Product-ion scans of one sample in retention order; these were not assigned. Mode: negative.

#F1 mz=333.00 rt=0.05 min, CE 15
-----
• 83.026 → 44
• 96.930 → 32
• 128.899 → 29
• 152.929 → 100
• 154.896 → 39
• 158.932 → 33
• 172.936 → 36
• 180.968 → 31
• 198.931 → 81
• 216.901 → 50
• 218.851 → 29
• 218.962 → 29
• 238.912 → 30
• 241.152 → 31
• 242.844 → 30
• 243.884 → 35
• 249.899 → 28
• 266.839 → 49
• 268.896 → 32
• 270.832 → 41
• 274.846 → 39
• 286.059 → 32
-----

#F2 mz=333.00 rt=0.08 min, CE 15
-----
• 146.971 → 64
• 151.948 → 72
• 152.921 → 70
• 162.945 → 43
• 162.957 → 46
• 175.118 → 84
• 194.888 → 55
• 194.925 → 51
• 198.912 → 57
• 198.934 → 69
• 207.903 → 51
• 208.934 → 100
• 209.962 → 42
• 212.852 → 43
• 220.870 → 46
• 228.863 → 66
• 231.855 → 61
• 250.934 → 42
• 267.908 → 57
• 268.863 → 45
• 268.905 → 69
• 272.833 → 58
-----

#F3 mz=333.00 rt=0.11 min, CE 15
-----
• 125.874 → 33
• 135.917 → 39
• 148.900 → 53
• 152.930 → 100
• 156.984 → 32
• 157.001 → 47
• 159.894 → 28
• 170.938 → 63
• 180.914 → 72
• 180.968 → 34
• 184.903 → 37
• 188.914 → 34
• 198.936 → 77
• 206.988 → 74
• 207.864 → 33
• 225.875 → 33
• 243.891 → 82
• 266.914 → 32
• 276.858 → 30
• 285.857 → 44
• 288.922 → 55
• 315.809 → 45
-----

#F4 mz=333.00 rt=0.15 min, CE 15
-----
• 92.966 → 57
• 136.916 → 45
• 152.928 → 79
• 155.928 → 47
• 160.961 → 78
• 178.915 → 53
• 180.915 → 100
• 180.970 → 68
• 181.898 → 66
• 198.936 → 53
• 200.879 → 66
• 203.861 → 68
• 208.962 → 49
• 218.889 → 44
• 227.889 → 75
• 243.884 → 53
• 248.850 → 47
• 257.822 → 63
• 264.907 → 84
• 270.834 → 45
• 274.835 → 95
• 317.835 → 49
-----

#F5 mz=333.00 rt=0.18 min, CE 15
-----
• 71.023 → 35
• 153.928 → 48
• 154.923 → 35
• 159.895 → 37
• 164.985 → 40
• 174.937 → 78
• 180.915 → 73
• 180.966 → 48
• 198.932 → 88
• 199.864 → 87
• 204.958 → 47
• 220.929 → 43
• 225.871 → 55
• 243.884 → 77
• 250.822 → 40
• 264.928 → 43
• 265.835 → 35
• 266.918 → 70
• 274.769 → 63
• 274.844 → 100
• 275.822 → 52
• 285.851 → 43
-----

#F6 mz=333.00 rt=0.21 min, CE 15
-----
• 104.930 → 54
• 140.935 → 46
• 146.986 → 51
• 147.937 → 48
• 152.919 → 39
• 152.944 → 29
• 154.918 → 29
• 164.939 → 32
• 170.940 → 100
• 196.872 → 44
• 199.933 → 31
• 210.934 → 44
• 216.871 → 29
• 229.829 → 29
• 243.885 → 48
• 260.874 → 35
• 270.832 → 59
• 274.777 → 33
• 274.846 → 34
• 293.822 → 69
• 301.791 → 33
• 304.882 → 47
-----

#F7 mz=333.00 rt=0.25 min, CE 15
-----
• 96.960 → 50
• 104.961 → 54
• 106.958 → 100
• 134.915 → 58
• 150.946 → 88
• 152.924 → 100
• 154.907 → 62
• 154.951 → 85
• 162.952 → 69
• 239.915 → 62
• 261.838 → 52
• 264.804 → 96
• 264.884 → 54
• 266.906 → 77
• 266.920 → 67
• 268.906 → 100
• 274.824 → 85
• 278.869 → 56
• 286.959 → 52
• 288.814 → 92
• 288.836 → 65
• 292.813 → 71
-----

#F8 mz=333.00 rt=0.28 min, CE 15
-----
• 104.959 → 48
• 130.009 → 42
• 144.949 → 97
• 150.950 → 43
• 152.926 → 100
• 162.955 → 90
• 162.961 → 35
• 176.912 → 46
• 180.923 → 28
• 183.927 → 38
• 198.935 → 49
• 200.928 → 40
• 218.883 → 33
• 221.829 → 45
• 224.896 → 48
• 237.926 → 30
• 243.884 → 52
• 268.917 → 36
• 274.834 → 33
• 285.856 → 34
• 306.948 → 36
• 314.866 → 32
-----

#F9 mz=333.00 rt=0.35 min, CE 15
-----
• 123.947 → 20
• 148.901 → 24
• 152.921 → 38
• 152.929 → 100
• 154.897 → 24
• 170.872 → 21
• 172.976 → 20
• 181.901 → 20
• 198.932 → 49
• 200.879 → 27
• 214.898 → 27
• 219.829 → 27
• 230.946 → 60
• 243.878 → 44
• 244.823 → 24
• 248.938 → 24
• 264.888 → 23
• 274.773 → 20
• 274.826 → 21
• 274.898 → 20
• 286.890 → 21
• 304.898 → 20
-----

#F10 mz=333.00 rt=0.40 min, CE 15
-----
• 84.062 → 26
• 126.902 → 55
• 150.954 → 48
• 152.926 → 89
• 180.968 → 42
• 183.856 → 37
• 198.933 → 49
• 200.887 → 36
• 221.905 → 40
• 225.870 → 39
• 242.896 → 32
• 242.903 → 28
• 243.881 → 100
• 248.905 → 32
• 257.819 → 29
• 258.845 → 29
• 258.867 → 40
• 260.885 → 33
• 267.881 → 36
• 268.888 → 27
• 269.018 → 38
• 276.174 → 34
-----

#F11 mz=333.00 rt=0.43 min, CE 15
-----
• 150.949 → 26
• 152.972 → 24
• 154.983 → 39
• 163.958 → 22
• 170.940 → 38
• 197.867 → 22
• 198.932 → 54
• 200.935 → 23
• 211.049 → 40
• 212.931 → 27
• 227.875 → 24
• 232.890 → 31
• 232.965 → 22
• 235.891 → 32
• 242.872 → 28
• 243.883 → 100
• 248.810 → 43
• 255.823 → 22
• 274.827 → 21
• 276.821 → 39
• 283.834 → 23
• 304.824 → 28
-----

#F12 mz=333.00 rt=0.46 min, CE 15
-----
• 128.880 → 64
• 148.953 → 82
• 152.916 → 41
• 160.916 → 48
• 163.887 → 43
• 172.983 → 71
• 180.968 → 100
• 190.951 → 52
• 205.851 → 41
• 208.964 → 64
• 216.937 → 91
• 222.903 → 48
• 225.869 → 52
• 228.849 → 54
• 232.930 → 50
• 243.878 → 52
• 244.883 → 41
• 251.831 → 45
• 266.909 → 55
• 268.898 → 62
• 274.824 → 45
• 290.949 → 55
-----

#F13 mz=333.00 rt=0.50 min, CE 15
-----
• 138.921 → 30
• 144.980 → 24
• 148.949 → 22
• 152.918 → 38
• 152.971 → 33
• 153.928 → 21
• 154.907 → 24
• 167.910 → 30
• 172.804 → 23
• 174.956 → 41
• 181.948 → 21
• 197.903 → 21
• 217.122 → 39
• 220.871 → 45
• 235.875 → 26
• 243.879 → 100
• 288.898 → 27
• 290.812 → 30
• 292.869 → 21
• 293.719 → 22
• 293.863 → 23
• 298.863 → 21
-----

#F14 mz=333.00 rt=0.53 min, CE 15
-----
• 110.906 → 38
• 122.952 → 53
• 134.962 → 40
• 136.934 → 33
• 148.954 → 52
• 152.894 → 29
• 168.903 → 42
• 192.907 → 32
• 196.917 → 29
• 198.932 → 100
• 198.937 → 31
• 238.885 → 55
• 248.827 → 31
• 249.899 → 36
• 256.883 → 36
• 266.900 → 51
• 268.888 → 29
• 274.857 → 32
• 276.825 → 50
• 287.811 → 30
• 291.702 → 61
• 315.883 → 33
-----

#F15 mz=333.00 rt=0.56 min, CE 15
-----
• 109.905 → 36
• 120.955 → 100
• 122.893 → 29
• 122.900 → 28
• 134.915 → 32
• 137.881 → 29
• 137.944 → 29
• 138.921 → 30
• 152.928 → 33
• 154.923 → 29
• 200.887 → 68
• 200.932 → 30
• 220.885 → 43
• 220.917 → 28
• 224.906 → 70
• 224.920 → 31
• 234.901 → 40
• 268.801 → 28
• 274.824 → 30
• 286.890 → 40
• 288.828 → 57
• 288.835 → 40
-----

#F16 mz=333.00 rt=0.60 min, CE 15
-----
• 99.007 → 24
• 112.925 → 22
• 120.959 → 36
• 134.915 → 51
• 154.928 → 35
• 178.912 → 37
• 182.908 → 27
• 192.974 → 51
• 210.929 → 23
• 217.929 → 32
• 220.903 → 27
• 224.901 → 39
• 225.875 → 100
• 243.823 → 28
• 243.884 → 33
• 243.997 → 33
• 248.908 → 30
• 278.859 → 30
• 278.946 → 27
• 286.780 → 25
• 289.864 → 35
• 294.904 → 32
-----

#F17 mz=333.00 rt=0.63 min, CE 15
-----
• 99.926 → 43
• 140.920 → 41
• 148.953 → 39
• 149.911 → 93
• 150.950 → 53
• 152.927 → 39
• 154.901 → 37
• 157.904 → 33
• 166.875 → 34
• 170.883 → 48
• 178.846 → 52
• 180.909 → 44
• 180.914 → 49
• 198.894 → 52
• 198.923 → 36
• 198.935 → 90
• 208.919 → 31
• 226.827 → 60
• 251.970 → 48
• 267.910 → 100
• 276.833 → 40
• 277.859 → 40
-----

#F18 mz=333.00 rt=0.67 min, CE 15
-----
• 127.137 → 100
• 136.924 → 49
• 144.876 → 33
• 152.917 → 46
• 158.934 → 28
• 170.938 → 36
• 180.163 → 42
• 182.881 → 38
• 197.904 → 44
• 198.934 → 67
• 204.913 → 48
• 219.835 → 30
• 226.886 → 70
• 230.943 → 29
• 238.881 → 38
• 243.876 → 32
• 264.863 → 29
• 265.049 → 33
• 265.878 → 35
• 268.910 → 38
• 274.950 → 35
• 289.888 → 43
-----

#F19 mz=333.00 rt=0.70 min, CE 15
-----
• 102.991 → 36
• 128.902 → 32
• 154.901 → 36
• 154.906 → 57
• 164.932 → 43
• 170.959 → 39
• 180.911 → 49
• 180.968 → 100
• 187.856 → 31
• 194.925 → 30
• 198.932 → 69
• 199.930 → 32
• 223.881 → 31
• 224.922 → 31
• 225.952 → 30
• 230.927 → 63
• 249.900 → 28
• 254.858 → 26
• 266.954 → 35
• 289.837 → 28
• 316.843 → 36
• 318.849 → 32
-----

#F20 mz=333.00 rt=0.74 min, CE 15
-----
• 106.959 → 20
• 136.939 → 19
• 152.927 → 30
• 156.920 → 19
• 162.958 → 16
• 190.039 → 15
• 198.933 → 100
• 199.937 → 16
• 202.948 → 18
• 208.959 → 19
• 208.965 → 17
• 220.867 → 24
• 220.992 → 19
• 230.947 → 19
• 243.880 → 34
• 248.903 → 18
• 260.873 → 23
• 266.894 → 19
• 272.867 → 19
• 286.914 → 19
• 286.962 → 20
• 288.813 → 22
-----

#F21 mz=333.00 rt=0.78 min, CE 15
-----
• 78.959 → 54
• 94.931 → 30
• 106.960 → 40
• 152.893 → 57
• 158.904 → 29
• 170.881 → 51
• 180.967 → 25
• 188.920 → 30
• 198.932 → 100
• 200.882 → 31
• 209.966 → 60
• 214.931 → 27
• 220.916 → 32
• 224.914 → 29
• 225.866 → 63
• 239.832 → 42
• 239.916 → 36
• 243.885 → 42
• 264.810 → 25
• 266.826 → 29
• 273.825 → 48
• 276.831 → 56
-----

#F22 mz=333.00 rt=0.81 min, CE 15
-----
• 136.924 → 28
• 136.943 → 51
• 138.923 → 38
• 154.923 → 30
• 170.939 → 40
• 180.912 → 34
• 198.933 → 100
• 204.954 → 26
• 205.883 → 27
• 221.829 → 33
• 222.811 → 31
• 232.880 → 39
• 240.891 → 30
• 243.879 → 76
• 244.867 → 42
• 248.953 → 30
• 266.828 → 47
• 266.912 → 39
• 274.827 → 78
• 276.846 → 44
• 290.100 → 31
• 290.825 → 39
-----

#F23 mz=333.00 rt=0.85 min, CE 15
-----
• 103.920 → 32
• 114.987 → 32
• 121.955 → 34
• 134.963 → 32
• 148.949 → 29
• 152.931 → 36
• 172.937 → 57
• 180.914 → 34
• 180.967 → 31
• 188.851 → 40
• 194.940 → 27
• 198.934 → 100
• 222.892 → 44
• 230.947 → 27
• 234.921 → 28
• 238.883 → 33
• 240.920 → 27
• 247.850 → 46
• 274.839 → 30
• 285.927 → 63
• 292.858 → 97
• 318.878 → 28
-----

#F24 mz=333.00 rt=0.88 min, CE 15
-----
• 99.927 → 39
• 122.900 → 40
• 134.916 → 49
• 152.926 → 100
• 154.932 → 59
• 170.936 → 56
• 172.938 → 40
• 178.925 → 54
• 179.859 → 36
• 188.853 → 54
• 198.928 → 43
• 218.800 → 62
• 222.871 → 44
• 224.915 → 49
• 240.901 → 53
• 249.939 → 56
• 254.862 → 38
• 261.892 → 35
• 263.784 → 42
• 266.910 → 67
• 275.812 → 56
• 304.830 → 43
-----

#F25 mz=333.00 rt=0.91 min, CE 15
-----
• 129.010 → 68
• 134.973 → 62
• 142.938 → 55
• 152.930 → 60
• 154.926 → 39
• 170.883 → 58
• 170.938 → 39
• 180.912 → 91
• 196.887 → 39
• 198.933 → 39
• 204.884 → 62
• 216.892 → 68
• 224.881 → 46
• 238.882 → 100
• 238.917 → 72
• 244.847 → 70
• 250.958 → 48
• 260.877 → 50
• 265.892 → 60
• 268.861 → 96
• 268.890 → 41
• 317.840 → 41
-----

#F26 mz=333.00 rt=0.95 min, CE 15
-----
• 100.957 → 32
• 112.924 → 31
• 138.923 → 30
• 148.951 → 32
• 152.890 → 30
• 162.957 → 30
• 170.935 → 100
• 180.966 → 34
• 194.925 → 33
• 197.908 → 32
• 198.935 → 67
• 201.886 → 48
• 218.844 → 30
• 230.947 → 48
• 238.896 → 46
• 241.883 → 38
• 243.884 → 54
• 262.831 → 36
• 266.904 → 30
• 267.928 → 47
• 268.905 → 33
• 305.886 → 83
-----

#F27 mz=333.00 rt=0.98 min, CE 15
-----
• 78.961 → 38
• 118.943 → 38
• 126.900 → 52
• 126.986 → 32
• 139.924 → 57
• 152.916 → 33
• 162.956 → 38
• 168.954 → 39
• 184.000 → 32
• 196.884 → 41
• 198.849 → 35
• 198.932 → 82
• 200.989 → 42
• 208.962 → 67
• 238.881 → 64
• 243.883 → 100
• 248.957 → 40
• 258.880 → 34
• 260.868 → 40
• 260.875 → 37
• 264.941 → 36
• 276.932 → 75
-----

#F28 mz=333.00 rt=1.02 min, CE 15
-----
• 87.924 → 36
• 132.980 → 47
• 136.941 → 44
• 142.876 → 51
• 152.896 → 40
• 152.929 → 40
• 156.999 → 40
• 170.940 → 69
• 172.893 → 36
• 182.859 → 34
• 184.879 → 43
• 186.859 → 34
• 198.905 → 60
• 198.932 → 60
• 198.941 → 37
• 224.891 → 38
• 228.836 → 35
• 243.831 → 35
• 268.908 → 47
• 275.865 → 100
• 289.932 → 55
• 314.848 → 39
-----

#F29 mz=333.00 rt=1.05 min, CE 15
-----
• 89.927 → 30
• 103.920 → 37
• 152.930 → 68
• 154.925 → 23
• 157.003 → 36
• 170.937 → 34
• 180.917 → 37
• 196.886 → 100
• 207.868 → 30
• 218.887 → 25
• 220.886 → 27
• 222.958 → 33
• 224.852 → 45
• 230.881 → 23
• 243.884 → 48
• 248.867 → 28
• 265.892 → 30
• 266.139 → 32
• 268.885 → 24
• 284.921 → 43
• 292.790 → 57
• 316.043 → 31
-----

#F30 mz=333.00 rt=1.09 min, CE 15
-----
• 78.959 → 29
• 93.008 → 36
• 132.980 → 30
• 136.940 → 56
• 152.928 → 100
• 154.898 → 23
• 170.889 → 24
• 170.940 → 25
• 180.967 → 53
• 181.924 → 49
• 192.992 → 27
• 198.934 → 97
• 198.944 → 31
• 199.935 → 27
• 208.957 → 28
• 208.965 → 34
• 230.847 → 35
• 230.940 → 30
• 265.884 → 51
• 276.841 → 44
• 276.868 → 32
• 288.809 → 38
-----

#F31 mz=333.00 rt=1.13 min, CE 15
-----
• 61.987 → 36
• 95.953 → 37
• 96.960 → 71
• 132.981 → 64
• 153.928 → 39
• 153.953 → 34
• 154.901 → 100
• 154.925 → 92
• 155.969 → 34
• 172.884 → 37
• 178.939 → 53
• 180.915 → 59
• 180.965 → 46
• 181.901 → 42
• 195.999 → 54
• 198.866 → 54
• 198.932 → 53
• 206.897 → 58
• 212.962 → 44
• 266.912 → 42
• 266.926 → 32
• 268.819 → 42
-----

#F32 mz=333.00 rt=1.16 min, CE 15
-----
• 83.026 → 71
• 95.949 → 50
• 110.970 → 45
• 120.954 → 44
• 138.923 → 69
• 148.952 → 71
• 152.927 → 86
• 156.998 → 48
• 158.008 → 59
• 162.957 → 50
• 170.941 → 59
• 172.888 → 88
• 172.945 → 47
• 174.957 → 63
• 191.897 → 51
• 198.933 → 100
• 224.889 → 54
• 242.873 → 65
• 242.895 → 44
• 260.875 → 44
• 274.829 → 80
• 288.827 → 51
-----

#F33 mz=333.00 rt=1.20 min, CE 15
-----
• 112.987 → 63
• 116.928 → 45
• 118.946 → 48
• 150.946 → 65
• 152.929 → 71
• 163.962 → 53
• 164.935 → 47
• 164.953 → 53
• 170.939 → 53
• 180.914 → 59
• 198.934 → 100
• 214.931 → 47
• 221.038 → 47
• 230.947 → 71
• 246.887 → 47
• 250.839 → 84
• 256.841 → 57
• 256.894 → 66
• 274.831 → 75
• 274.846 → 81
• 290.129 → 50
• 305.918 → 96
-----

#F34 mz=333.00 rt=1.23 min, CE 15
-----
• 105.962 → 32
• 126.884 → 37
• 138.924 → 58
• 144.944 → 29
• 152.919 → 55
• 152.927 → 100
• 165.909 → 28
• 170.939 → 29
• 192.910 → 31
• 198.933 → 85
• 208.965 → 67
• 216.857 → 36
• 221.913 → 30
• 230.948 → 65
• 232.878 → 30
• 260.880 → 34
• 260.896 → 77
• 266.797 → 33
• 274.839 → 29
• 294.946 → 36
• 304.833 → 29
• 318.766 → 28
-----

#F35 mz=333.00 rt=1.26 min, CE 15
-----
• 118.967 → 58
• 130.006 → 38
• 152.920 → 100
• 157.000 → 67
• 162.953 → 52
• 162.958 → 72
• 165.930 → 42
• 165.940 → 52
• 170.904 → 44
• 170.939 → 50
• 172.961 → 39
• 180.923 → 47
• 183.941 → 45
• 198.932 → 48
• 198.937 → 43
• 200.977 → 44
• 220.903 → 41
• 244.858 → 42
• 244.877 → 39
• 246.908 → 39
• 250.904 → 50
• 266.798 → 47
-----

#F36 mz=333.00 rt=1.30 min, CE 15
-----
• 75.996 → 33
• 128.038 → 58
• 136.860 → 27
• 139.910 → 25
• 140.055 → 33
• 152.920 → 57
• 156.914 → 100
• 157.000 → 65
• 158.962 → 29
• 167.909 → 30
• 170.938 → 33
• 200.884 → 38
• 201.006 → 34
• 211.924 → 29
• 218.898 → 26
• 237.922 → 37
• 243.878 → 49
• 245.900 → 27
• 265.047 → 32
• 266.002 → 27
• 286.955 → 41
• 290.901 → 30
-----

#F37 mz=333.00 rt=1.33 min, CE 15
-----
• 134.920 → 21
• 146.964 → 21
• 146.970 → 19
• 151.928 → 25
• 162.844 → 28
• 162.956 → 33
• 164.879 → 24
• 166.987 → 18
• 172.979 → 30
• 180.917 → 34
• 181.964 → 26
• 194.922 → 18
• 198.932 → 100
• 199.064 → 18
• 200.975 → 33
• 204.956 → 20
• 204.968 → 21
• 223.905 → 19
• 228.890 → 29
• 250.895 → 17
• 263.950 → 20
• 290.953 → 21
-----

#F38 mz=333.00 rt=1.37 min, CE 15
-----
• 89.000 → 100
• 92.931 → 68
• 138.921 → 63
• 139.944 → 52
• 141.920 → 39
• 142.931 → 50
• 148.954 → 49
• 152.926 → 40
• 154.898 → 64
• 170.936 → 67
• 182.847 → 62
• 192.887 → 43
• 200.932 → 46
• 206.907 → 50
• 222.916 → 45
• 231.928 → 44
• 236.905 → 73
• 257.253 → 68
• 266.869 → 43
• 274.834 → 61
• 279.815 → 40
• 290.775 → 56
-----

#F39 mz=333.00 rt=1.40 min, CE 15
-----
• 92.930 → 48
• 134.957 → 53
• 144.956 → 44
• 146.867 → 30
• 152.928 → 64
• 156.904 → 98
• 162.956 → 42
• 181.135 → 34
• 182.918 → 27
• 195.968 → 38
• 198.932 → 53
• 204.902 → 35
• 205.971 → 34
• 214.894 → 29
• 228.829 → 45
• 232.848 → 33
• 248.835 → 27
• 254.854 → 43
• 258.940 → 43
• 268.884 → 42
• 274.836 → 100
• 314.869 → 29
-----

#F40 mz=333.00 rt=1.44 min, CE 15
-----
• 136.935 → 31
• 138.925 → 88
• 140.920 → 54
• 146.872 → 36
• 154.907 → 65
• 158.902 → 100
• 160.913 → 30
• 178.909 → 32
• 194.970 → 35
• 198.930 → 46
• 222.901 → 44
• 242.829 → 48
• 242.868 → 39
• 243.894 → 31
• 260.841 → 44
• 268.807 → 33
• 268.906 → 36
• 270.837 → 53
• 272.861 → 30
• 274.845 → 42
• 297.827 → 42
• 298.119 → 41
-----

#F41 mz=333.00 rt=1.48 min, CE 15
-----
• 104.958 → 32
• 124.942 → 37
• 138.921 → 44
• 144.870 → 54
• 156.901 → 40
• 175.991 → 35
• 180.966 → 37
• 193.122 → 33
• 214.893 → 37
• 216.860 → 33
• 216.866 → 36
• 220.168 → 36
• 222.898 → 36
• 254.860 → 48
• 257.819 → 34
• 258.899 → 34
• 268.914 → 75
• 272.826 → 44
• 274.829 → 100
• 276.839 → 30
• 290.833 → 35
• 290.859 → 37
-----

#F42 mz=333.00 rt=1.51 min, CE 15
-----
• 138.921 → 56
• 140.918 → 64
• 148.863 → 32
• 152.926 → 48
• 154.909 → 48
• 154.925 → 33
• 156.893 → 36
• 156.903 → 59
• 162.956 → 73
• 170.939 → 100
• 200.936 → 46
• 222.846 → 38
• 222.901 → 37
• 224.896 → 73
• 265.878 → 74
• 266.054 → 40
• 266.909 → 42
• 267.827 → 32
• 274.841 → 53
• 275.023 → 36
• 288.832 → 44
• 306.057 → 46
-----

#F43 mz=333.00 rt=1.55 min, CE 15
-----
• 104.958 → 38
• 118.967 → 51
• 120.935 → 51
• 144.870 → 63
• 144.950 → 46
• 152.927 → 54
• 153.929 → 53
• 154.899 → 40
• 157.976 → 82
• 170.939 → 64
• 172.950 → 40
• 197.043 → 35
• 198.931 → 38
• 212.853 → 39
• 238.955 → 41
• 243.881 → 100
• 274.825 → 40
• 274.840 → 56
• 284.870 → 41
• 288.800 → 38
• 306.840 → 49
• 306.879 → 40
-----

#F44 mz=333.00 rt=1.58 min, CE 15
-----
• 120.948 → 61
• 162.953 → 48
• 162.959 → 85
• 180.914 → 50
• 181.969 → 45
• 198.887 → 62
• 200.811 → 61
• 201.834 → 70
• 208.959 → 98
• 219.879 → 50
• 248.902 → 71
• 252.897 → 46
• 254.867 → 68
• 256.900 → 46
• 260.880 → 91
• 264.890 → 45
• 266.895 → 54
• 271.842 → 100
• 274.825 → 88
• 278.806 → 57
• 288.905 → 66
• 314.824 → 64
-----

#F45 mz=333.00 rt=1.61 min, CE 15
-----
• 96.947 → 60
• 136.925 → 33
• 136.941 → 36
• 138.923 → 69
• 172.887 → 33
• 195.952 → 44
• 198.975 → 48
• 199.933 → 34
• 210.875 → 82
• 215.917 → 99
• 218.874 → 39
• 218.890 → 53
• 238.877 → 100
• 242.868 → 53
• 246.887 → 44
• 259.057 → 52
• 264.827 → 40
• 266.793 → 39
• 272.258 → 46
• 274.777 → 40
• 274.855 → 82
• 287.811 → 33
-----

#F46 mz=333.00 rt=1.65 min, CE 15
-----
• 110.926 → 42
• 144.980 → 67
• 144.987 → 36
• 150.948 → 52
• 152.895 → 80
• 152.927 → 76
• 156.904 → 37
• 181.859 → 37
• 196.869 → 41
• 197.906 → 37
• 198.932 → 48
• 205.895 → 58
• 220.939 → 42
• 238.881 → 45
• 243.882 → 89
• 248.901 → 100
• 248.908 → 48
• 260.872 → 59
• 274.835 → 55
• 278.869 → 37
• 288.842 → 65
• 315.832 → 41
-----

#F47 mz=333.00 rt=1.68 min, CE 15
-----
• 94.931 → 35
• 96.961 → 100
• 170.901 → 35
• 178.944 → 45
• 180.916 → 38
• 182.967 → 52
• 198.929 → 86
• 199.867 → 42
• 199.910 → 35
• 204.883 → 56
• 207.864 → 36
• 208.965 → 34
• 216.914 → 42
• 223.858 → 62
• 223.894 → 83
• 232.791 → 36
• 243.879 → 35
• 248.863 → 38
• 249.091 → 41
• 260.873 → 50
• 265.863 → 36
• 306.948 → 33
-----

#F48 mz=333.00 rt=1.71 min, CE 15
-----
• 57.952 → 25
• 145.916 → 28
• 148.925 → 24
• 152.926 → 100
• 156.982 → 46
• 159.899 → 28
• 159.970 → 31
• 170.888 → 61
• 172.936 → 31
• 172.941 → 60
• 173.892 → 29
• 202.906 → 35
• 223.856 → 31
• 225.871 → 41
• 246.860 → 29
• 247.857 → 52
• 260.884 → 25
• 265.825 → 31
• 275.829 → 46
• 287.815 → 90
• 314.749 → 27
• 318.848 → 38
-----

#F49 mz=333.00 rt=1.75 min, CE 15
-----
• 97.931 → 61
• 131.001 → 44
• 148.944 → 69
• 161.936 → 63
• 179.954 → 46
• 180.916 → 93
• 195.925 → 70
• 196.869 → 52
• 198.929 → 90
• 198.936 → 60
• 200.933 → 80
• 208.883 → 57
• 208.957 → 100
• 220.912 → 59
• 223.013 → 54
• 243.875 → 54
• 248.908 → 56
• 259.250 → 72
• 299.831 → 80
• 305.949 → 46
• 306.837 → 46
• 307.357 → 54
-----

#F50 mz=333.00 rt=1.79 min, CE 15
-----
• 87.891 → 38
• 94.982 → 54
• 112.985 → 58
• 118.942 → 32
• 141.867 → 32
• 147.894 → 33
• 148.152 → 30
• 148.951 → 57
• 152.928 → 62
• 154.003 → 46
• 164.068 → 49
• 180.967 → 97
• 190.968 → 32
• 193.933 → 54
• 198.935 → 100
• 207.870 → 43
• 243.028 → 41
• 264.824 → 36
• 266.912 → 54
• 266.919 → 68
• 266.932 → 58
• 290.861 → 45
-----

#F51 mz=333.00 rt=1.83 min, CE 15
-----
• 103.920 → 37
• 135.971 → 35
• 146.970 → 44
• 148.951 → 60
• 150.948 → 100
• 154.924 → 58
• 162.906 → 33
• 167.944 → 42
• 180.924 → 48
• 196.873 → 76
• 198.933 → 56
• 200.929 → 41
• 207.865 → 41
• 209.920 → 58
• 220.844 → 33
• 230.947 → 58
• 250.846 → 50
• 254.719 → 47
• 265.048 → 41
• 270.845 → 42
• 287.972 → 42
• 288.874 → 45
-----

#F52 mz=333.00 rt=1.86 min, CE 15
-----
• 138.921 → 30
• 152.926 → 45
• 156.896 → 36
• 162.956 → 63
• 180.914 → 84
• 180.972 → 26
• 196.890 → 29
• 198.931 → 100
• 200.972 → 33
• 204.893 → 30
• 220.887 → 38
• 230.848 → 37
• 242.825 → 33
• 254.865 → 50
• 256.880 → 27
• 258.962 → 28
• 260.875 → 28
• 264.919 → 30
• 264.928 → 25
• 270.841 → 30
• 272.821 → 28
• 276.847 → 46
-----

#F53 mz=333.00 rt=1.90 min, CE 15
-----
• 130.986 → 58
• 136.939 → 45
• 152.928 → 47
• 184.912 → 68
• 187.888 → 43
• 196.868 → 100
• 199.931 → 43
• 200.933 → 40
• 216.914 → 93
• 221.869 → 58
• 224.901 → 96
• 230.849 → 56
• 238.885 → 66
• 239.889 → 62
• 243.881 → 49
• 244.875 → 97
• 251.831 → 44
• 260.877 → 88
• 274.823 → 76
• 286.872 → 51
• 300.937 → 53
• 316.963 → 42
-----

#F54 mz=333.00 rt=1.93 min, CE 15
-----
• 96.960 → 33
• 99.928 → 44
• 141.871 → 68
• 144.942 → 32
• 152.897 → 45
• 152.926 → 100
• 169.880 → 41
• 170.964 → 36
• 176.902 → 73
• 180.913 → 79
• 180.965 → 48
• 199.938 → 40
• 204.910 → 84
• 218.889 → 44
• 239.919 → 65
• 241.922 → 33
• 262.824 → 40
• 266.842 → 37
• 272.836 → 57
• 287.965 → 41
• 294.101 → 45
• 318.846 → 39
-----

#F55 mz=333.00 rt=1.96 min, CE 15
-----
• 126.882 → 34
• 153.895 → 55
• 157.010 → 47
• 162.957 → 100
• 168.890 → 55
• 198.932 → 33
• 201.890 → 41
• 204.911 → 35
• 206.926 → 65
• 208.968 → 55
• 209.876 → 40
• 213.931 → 37
• 216.901 → 45
• 221.911 → 54
• 232.852 → 69
• 238.884 → 85
• 243.882 → 43
• 264.864 → 35
• 266.912 → 43
• 267.842 → 47
• 274.825 → 48
• 288.865 → 38
-----

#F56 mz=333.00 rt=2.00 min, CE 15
-----
• 107.911 → 40
• 112.989 → 53
• 134.916 → 36
• 152.928 → 45
• 163.890 → 45
• 170.940 → 61
• 176.955 → 51
• 180.915 → 59
• 180.967 → 40
• 181.936 → 39
• 191.138 → 52
• 198.935 → 86
• 200.933 → 57
• 225.853 → 36
• 238.882 → 63
• 243.883 → 63
• 246.894 → 41
• 256.862 → 42
• 256.910 → 57
• 260.882 → 100
• 285.833 → 41
• 286.899 → 53
-----

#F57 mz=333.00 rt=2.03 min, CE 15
-----
• 122.956 → 37
• 134.921 → 44
• 141.917 → 48
• 146.871 → 48
• 151.896 → 58
• 152.896 → 82
• 152.926 → 100
• 154.923 → 41
• 156.982 → 48
• 171.940 → 39
• 180.967 → 51
• 196.890 → 42
• 223.896 → 46
• 232.883 → 49
• 248.843 → 48
• 256.911 → 63
• 274.918 → 42
• 277.848 → 51
• 285.871 → 48
• 294.964 → 37
• 313.943 → 49
• 318.870 → 51
-----

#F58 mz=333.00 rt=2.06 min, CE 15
-----
• 104.963 → 63
• 140.917 → 57
• 141.918 → 100
• 144.945 → 59
• 146.944 → 57
• 146.973 → 68
• 150.943 → 91
• 152.916 → 61
• 156.910 → 72
• 166.920 → 59
• 172.936 → 59
• 197.906 → 91
• 198.932 → 77
• 207.857 → 84
• 214.866 → 82
• 234.924 → 61
• 248.902 → 80
• 266.911 → 95
• 267.799 → 64
• 270.884 → 64
• 277.902 → 68
• 286.959 → 68
-----

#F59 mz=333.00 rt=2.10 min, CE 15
-----
• 92.930 → 32
• 103.919 → 38
• 129.975 → 34
• 134.897 → 47
• 162.959 → 44
• 198.932 → 100
• 200.930 → 54
• 224.898 → 41
• 238.879 → 36
• 239.970 → 44
• 242.872 → 39
• 258.849 → 34
• 260.875 → 44
• 260.899 → 31
• 274.825 → 32
• 276.835 → 44
• 277.904 → 52
• 285.294 → 31
• 287.836 → 31
• 290.837 → 31
• 290.878 → 38
• 305.918 → 36
-----

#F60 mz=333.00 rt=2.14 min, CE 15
-----
• 138.926 → 32
• 141.915 → 38
• 156.889 → 35
• 157.018 → 54
• 161.080 → 33
• 170.945 → 28
• 172.956 → 28
• 176.914 → 29
• 180.910 → 28
• 196.887 → 50
• 198.932 → 28
• 200.929 → 30
• 208.861 → 27
• 213.090 → 33
• 242.892 → 37
• 261.891 → 45
• 266.916 → 57
• 267.874 → 28
• 268.886 → 100
• 274.824 → 41
• 278.850 → 71
• 298.824 → 43
-----

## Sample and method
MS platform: Waters SYNAPT G2-S
